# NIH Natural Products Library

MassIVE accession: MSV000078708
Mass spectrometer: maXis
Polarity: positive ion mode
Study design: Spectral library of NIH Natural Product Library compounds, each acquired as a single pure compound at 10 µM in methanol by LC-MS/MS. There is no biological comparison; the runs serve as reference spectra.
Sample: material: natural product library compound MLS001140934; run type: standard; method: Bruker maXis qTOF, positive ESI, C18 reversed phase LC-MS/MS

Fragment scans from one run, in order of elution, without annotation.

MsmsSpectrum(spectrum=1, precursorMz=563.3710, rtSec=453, peaks={563.3757: 1.00, 561.4030: 0.29, 561.3499: 0.24, 248.0551: 0.23, 561.4496: 0.22, 282.2891: 0.21, 146.9586: 0.20, 413.7716: 0.20, 416.2084: 0.19, 133.0862: 0.19, 499.3277: 0.19, 322.1234: 0.18, 353.0345: 0.18, 560.5378: 0.18, 223.0934: 0.17, 234.9967: 0.17, 282.9650: 0.17, 397.2951: 0.17})

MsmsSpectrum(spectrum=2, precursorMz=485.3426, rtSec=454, peaks={485.3425: 1.00, 363.2154: 0.20, 282.8412: 0.19, 115.1096: 0.17, 171.1051: 0.17, 184.8814: 0.15, 482.4872: 0.13, 325.2102: 0.13, 483.3485: 0.13, 186.8895: 0.13, 457.2166: 0.13, 444.3326: 0.12, 482.2461: 0.12, 483.3095: 0.12, 462.6632: 0.12, 483.8085: 0.10, 342.2581: 0.10, 289.1219: 0.09})

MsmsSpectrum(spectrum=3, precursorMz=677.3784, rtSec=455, peaks={675.4537: 1.00, 674.3988: 0.90, 365.1754: 0.87, 135.0058: 0.77, 440.2055: 0.77, 130.0227: 0.74, 184.8887: 0.74, 252.8809: 0.74, 339.2857: 0.71, 329.9400: 0.68, 247.1188: 0.66, 341.1801: 0.65, 627.5128: 0.63, 360.7729: 0.61, 602.9388: 0.61, 113.0518: 0.60, 537.3976: 0.60, 594.3826: 0.60})

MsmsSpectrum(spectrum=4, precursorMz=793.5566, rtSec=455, peaks={793.5665: 1.00, 537.3817: 0.32, 791.5499: 0.27, 709.3802: 0.27, 341.8351: 0.18, 226.2620: 0.17, 252.8766: 0.16, 669.3768: 0.16, 584.4146: 0.15, 372.1806: 0.15, 490.8476: 0.15, 216.9236: 0.14, 258.1880: 0.14, 312.0093: 0.14, 375.2279: 0.14, 723.6219: 0.14, 265.9562: 0.13, 711.3707: 0.13})

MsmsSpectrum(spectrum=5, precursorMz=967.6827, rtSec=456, peaks={967.6947: 1.00, 166.0583: 0.20, 144.8841: 0.20, 627.1094: 0.18, 553.2395: 0.18, 200.8633: 0.17, 226.9417: 0.16, 362.9312: 0.16, 174.8195: 0.16, 260.9011: 0.16, 374.9157: 0.16, 481.8233: 0.15, 931.8177: 0.15, 801.5331: 0.15, 871.0122: 0.15, 291.1121: 0.14, 371.1791: 0.14, 214.9932: 0.14})

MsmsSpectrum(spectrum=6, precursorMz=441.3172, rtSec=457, peaks={441.3155: 1.00, 358.1616: 0.44, 133.0289: 0.40, 392.3321: 0.39, 372.1804: 0.38, 211.0713: 0.36, 158.1523: 0.33, 426.2122: 0.27, 439.3165: 0.22})

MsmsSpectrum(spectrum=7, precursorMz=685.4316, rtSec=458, peaks={685.4354: 1.00, 534.3450: 0.29, 279.1219: 0.28, 343.2125: 0.28, 445.1721: 0.27, 683.4351: 0.27, 305.1703: 0.27, 191.1830: 0.26, 327.2305: 0.26, 605.5515: 0.26, 283.2732: 0.24, 241.0429: 0.23, 461.3285: 0.23, 497.1022: 0.22, 621.4250: 0.22, 115.0840: 0.21, 280.8898: 0.21, 335.1884: 0.21})

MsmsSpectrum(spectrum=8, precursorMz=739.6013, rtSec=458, peaks={381.2964: 1.00, 737.5062: 0.13, 385.2321: 0.13, 382.3045: 0.12, 382.3745: 0.11, 383.3091: 0.10, 189.1603: 0.08, 194.0918: 0.08, 283.2664: 0.08, 421.2545: 0.08, 253.2100: 0.08, 304.0829: 0.08, 327.9148: 0.08, 276.0901: 0.07, 192.1474: 0.07, 385.1779: 0.07, 716.9014: 0.07, 733.0209: 0.07})

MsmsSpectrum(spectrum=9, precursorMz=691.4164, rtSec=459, peaks={691.4149: 1.00, 229.1208: 0.12, 280.1363: 0.11, 381.2958: 0.11, 124.0757: 0.11, 688.5593: 0.11, 277.1547: 0.10, 131.0824: 0.10, 182.9003: 0.10, 311.3000: 0.10, 578.1373: 0.10, 621.4147: 0.10, 261.0804: 0.10, 124.0336: 0.10, 254.8215: 0.10, 264.1251: 0.10, 265.0316: 0.10, 544.0966: 0.10})

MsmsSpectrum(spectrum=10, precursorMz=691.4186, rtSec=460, peaks={381.2977: 1.00, 315.0120: 0.46, 623.3770: 0.42, 185.1009: 0.40, 115.0777: 0.39, 389.2485: 0.39, 250.1444: 0.38, 116.0534: 0.37, 219.1780: 0.37, 383.2162: 0.37, 622.4680: 0.35, 626.6113: 0.35, 689.4822: 0.35, 461.3674: 0.34, 689.5215: 0.34, 148.9345: 0.33, 265.9563: 0.32, 314.1259: 0.31})

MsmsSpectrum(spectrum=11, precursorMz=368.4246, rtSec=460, peaks={368.4260: 1.00, 193.2445: 0.21, 324.3299: 0.14, 220.9850: 0.13, 325.3326: 0.13, 329.2068: 0.13, 202.2536: 0.13, 284.1720: 0.13, 279.0817: 0.12, 285.0013: 0.11, 165.0903: 0.10, 365.1187: 0.07, 306.3295: 0.04, 178.9890: 0.02})

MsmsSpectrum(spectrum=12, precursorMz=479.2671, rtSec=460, peaks={479.2684: 1.00, 351.2012: 0.05, 256.1389: 0.05, 294.1799: 0.05, 283.2668: 0.05, 147.1207: 0.04, 443.8633: 0.04, 343.1133: 0.04, 475.9044: 0.04, 240.8794: 0.04, 404.3727: 0.04, 425.3009: 0.04, 172.1274: 0.04, 393.2104: 0.04, 325.1028: 0.04, 365.1947: 0.04, 421.7292: 0.04, 476.1997: 0.04})

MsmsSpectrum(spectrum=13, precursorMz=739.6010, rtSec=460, peaks={381.2962: 1.00, 737.4927: 0.75, 382.2990: 0.61, 181.0506: 0.58, 385.2449: 0.44, 225.0929: 0.39, 338.0115: 0.39, 386.8913: 0.39, 158.9595: 0.37, 405.2216: 0.37, 228.9525: 0.36, 400.8144: 0.36, 253.0014: 0.35, 411.8029: 0.35, 430.8974: 0.34, 251.1969: 0.33, 371.1485: 0.33, 372.1769: 0.33})

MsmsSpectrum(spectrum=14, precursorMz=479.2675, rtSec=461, peaks={479.2708: 1.00, 417.7207: 0.07, 299.0955: 0.07, 339.1430: 0.06, 184.8951: 0.06, 477.2860: 0.06, 291.1154: 0.05, 177.0768: 0.05, 341.1987: 0.05, 372.9682: 0.05, 428.7639: 0.05, 151.0650: 0.05, 224.9884: 0.05, 283.2667: 0.05, 233.1243: 0.05, 325.2571: 0.05, 346.1578: 0.05, 442.1204: 0.05})

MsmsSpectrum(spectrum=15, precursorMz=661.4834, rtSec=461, peaks={661.4879: 1.00, 436.2850: 0.22, 387.3141: 0.19, 658.0858: 0.19, 659.4534: 0.19, 368.3240: 0.19, 390.7491: 0.19, 399.1743: 0.18, 417.2449: 0.17, 602.4066: 0.16, 540.0703: 0.16, 512.8862: 0.14, 308.2449: 0.14, 320.8676: 0.14, 495.2626: 0.14, 184.8815: 0.13, 375.1624: 0.13, 591.4122: 0.13})

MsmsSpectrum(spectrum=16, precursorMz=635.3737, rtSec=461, peaks={635.3801: 1.00, 575.3624: 0.76, 251.0918: 0.69, 633.4442: 0.62, 205.0880: 0.60, 177.0927: 0.55, 187.0774: 0.50, 294.1423: 0.47, 546.3792: 0.43, 223.0962: 0.42, 323.7870: 0.42, 564.3855: 0.42, 106.9486: 0.41, 226.9541: 0.41, 633.4296: 0.41, 254.1233: 0.40, 463.1560: 0.40, 337.2653: 0.39})

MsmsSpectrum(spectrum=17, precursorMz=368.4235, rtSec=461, peaks={368.4279: 1.00, 150.0295: 0.14, 119.0920: 0.14, 362.7379: 0.13, 352.2276: 0.13, 268.2723: 0.12, 250.2545: 0.12, 366.2109: 0.12, 157.9948: 0.11, 226.0794: 0.11, 307.2707: 0.11, 299.3331: 0.09, 324.3137: 0.08, 137.0860: 0.07})

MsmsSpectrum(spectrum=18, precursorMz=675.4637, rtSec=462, peaks={675.4624: 1.00, 184.8896: 0.29, 265.9595: 0.25, 129.9865: 0.17, 385.8036: 0.17, 217.0984: 0.16, 241.8379: 0.15, 315.0967: 0.15, 158.9569: 0.14, 304.8195: 0.14, 505.3549: 0.14, 183.1239: 0.14, 242.8573: 0.13, 338.8572: 0.13, 563.8040: 0.13, 628.3162: 0.13, 659.4600: 0.13, 332.8352: 0.12})

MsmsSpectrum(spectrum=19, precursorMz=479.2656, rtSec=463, peaks={479.2664: 1.00, 360.1637: 0.27, 461.0453: 0.25, 310.3091: 0.22, 199.0193: 0.20, 203.0009: 0.19, 172.2156: 0.17, 341.2823: 0.17, 348.8058: 0.17, 339.1823: 0.16, 337.1838: 0.14, 365.1593: 0.14, 198.0405: 0.13, 235.0390: 0.11, 453.0289: 0.10, 477.3324: 0.09})

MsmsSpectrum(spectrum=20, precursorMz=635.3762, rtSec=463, peaks={576.3602: 1.00, 633.4469: 0.77, 251.0904: 0.75, 575.3533: 0.69, 177.0877: 0.60, 233.0762: 0.57, 269.0968: 0.57, 307.1686: 0.51, 464.2248: 0.50, 205.0831: 0.49, 226.9545: 0.48, 215.0676: 0.46, 325.1666: 0.45, 189.0865: 0.42, 211.1010: 0.41, 270.0963: 0.41, 632.4332: 0.40, 633.1329: 0.39})

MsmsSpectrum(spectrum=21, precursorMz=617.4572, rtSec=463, peaks={617.4575: 1.00, 240.9584: 0.24, 242.9592: 0.18, 552.6388: 0.13, 187.1258: 0.12, 160.0851: 0.11, 206.1265: 0.11, 211.0997: 0.11, 266.1307: 0.11, 577.3321: 0.11, 409.1382: 0.11, 186.9462: 0.10, 294.8826: 0.10, 549.3389: 0.10, 361.0859: 0.10, 149.1381: 0.10, 185.8837: 0.10, 207.0820: 0.10})

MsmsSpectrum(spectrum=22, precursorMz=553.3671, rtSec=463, peaks={551.3467: 1.00, 185.0790: 0.95, 550.6303: 0.84, 439.2250: 0.51, 551.4152: 0.49, 298.3454: 0.48, 530.8208: 0.43, 187.0796: 0.41, 134.0590: 0.40, 108.9480: 0.38, 284.2583: 0.38, 151.0749: 0.37, 167.0699: 0.36, 236.9255: 0.36, 551.6295: 0.36, 440.2462: 0.35, 492.3440: 0.35, 199.0923: 0.34})

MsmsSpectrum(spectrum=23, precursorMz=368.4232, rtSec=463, peaks={368.4236: 1.00, 138.0988: 0.22, 325.3423: 0.18, 324.3271: 0.17, 298.1935: 0.17, 258.0976: 0.16, 251.0699: 0.15, 99.0536: 0.14, 365.0072: 0.14, 95.0868: 0.13, 274.2506: 0.13, 211.1142: 0.12, 142.1606: 0.10, 225.0414: 0.06})

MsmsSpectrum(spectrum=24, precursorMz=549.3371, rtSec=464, peaks={549.3383: 1.00, 225.0760: 0.42, 489.3192: 0.29, 185.0769: 0.23, 207.0708: 0.23, 437.2113: 0.22, 179.0709: 0.21, 189.0575: 0.20, 197.0801: 0.20, 151.0712: 0.19, 180.0712: 0.18, 197.1985: 0.16, 547.4019: 0.16, 232.1462: 0.15, 137.0181: 0.15, 161.0592: 0.15, 438.2079: 0.14, 190.8664: 0.13})

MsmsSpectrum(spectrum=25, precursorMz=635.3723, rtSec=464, peaks={251.0941: 1.00, 633.4387: 0.66, 635.3759: 0.56, 223.0921: 0.55, 205.0836: 0.53, 188.0755: 0.49, 325.1723: 0.43, 575.3471: 0.42, 632.5698: 0.37, 209.0790: 0.37, 572.3896: 0.37, 158.9630: 0.34, 252.0993: 0.31, 107.0431: 0.31, 632.4247: 0.29, 621.8755: 0.28, 463.2363: 0.28, 171.8685: 0.27})

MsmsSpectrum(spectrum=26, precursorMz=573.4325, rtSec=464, peaks={573.4333: 1.00, 240.9666: 0.09, 135.0102: 0.07, 570.8521: 0.06, 461.3023: 0.06, 410.1434: 0.06, 539.2922: 0.06, 133.0815: 0.06, 435.3241: 0.06, 504.5755: 0.06, 132.9850: 0.06, 463.2224: 0.06, 565.4816: 0.06, 349.1853: 0.05, 185.1166: 0.05, 488.3299: 0.05, 545.4338: 0.05, 555.4454: 0.05})

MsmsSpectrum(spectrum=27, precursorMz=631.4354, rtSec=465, peaks={631.4431: 1.00, 251.0925: 0.54, 572.3872: 0.46, 159.0823: 0.41, 205.0875: 0.38, 269.1040: 0.37, 413.2732: 0.36, 515.3339: 0.35, 233.0945: 0.34, 233.0732: 0.34, 177.0907: 0.32, 629.4031: 0.32, 184.8865: 0.24, 163.0172: 0.21, 463.2339: 0.21, 475.8033: 0.21, 542.5093: 0.21, 323.1554: 0.20})

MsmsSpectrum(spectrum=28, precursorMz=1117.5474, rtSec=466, peaks={471.1058: 1.00, 473.1031: 0.52, 172.1161: 0.32, 472.1080: 0.20, 116.0528: 0.15, 474.1065: 0.12, 475.1001: 0.07, 286.0342: 0.07, 128.1441: 0.07, 173.1205: 0.04, 268.0205: 0.04, 270.0251: 0.03, 175.1089: 0.03, 174.1099: 0.02, 287.0376: 0.02, 537.3864: 0.02, 269.0256: 0.02, 472.9788: 0.02})

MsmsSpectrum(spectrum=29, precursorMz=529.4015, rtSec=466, peaks={529.4030: 1.00, 133.0672: 0.28, 184.8867: 0.15, 175.2090: 0.13, 283.2831: 0.13, 487.3081: 0.13, 526.2506: 0.12, 107.0885: 0.11, 143.0155: 0.11, 162.0481: 0.11, 190.0590: 0.11, 223.0934: 0.11, 227.2057: 0.11, 331.1956: 0.11, 225.0729: 0.11, 134.1030: 0.10, 140.1415: 0.10, 525.8671: 0.10})

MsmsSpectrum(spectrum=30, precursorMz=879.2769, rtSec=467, peaks={471.1058: 1.00, 473.1032: 0.63, 172.1153: 0.45, 472.1096: 0.24, 116.0518: 0.15, 474.1042: 0.13, 286.0359: 0.06, 475.0990: 0.06, 128.1427: 0.04, 288.0335: 0.04, 173.1159: 0.04, 268.0245: 0.03, 538.3984: 0.03, 117.0575: 0.02})
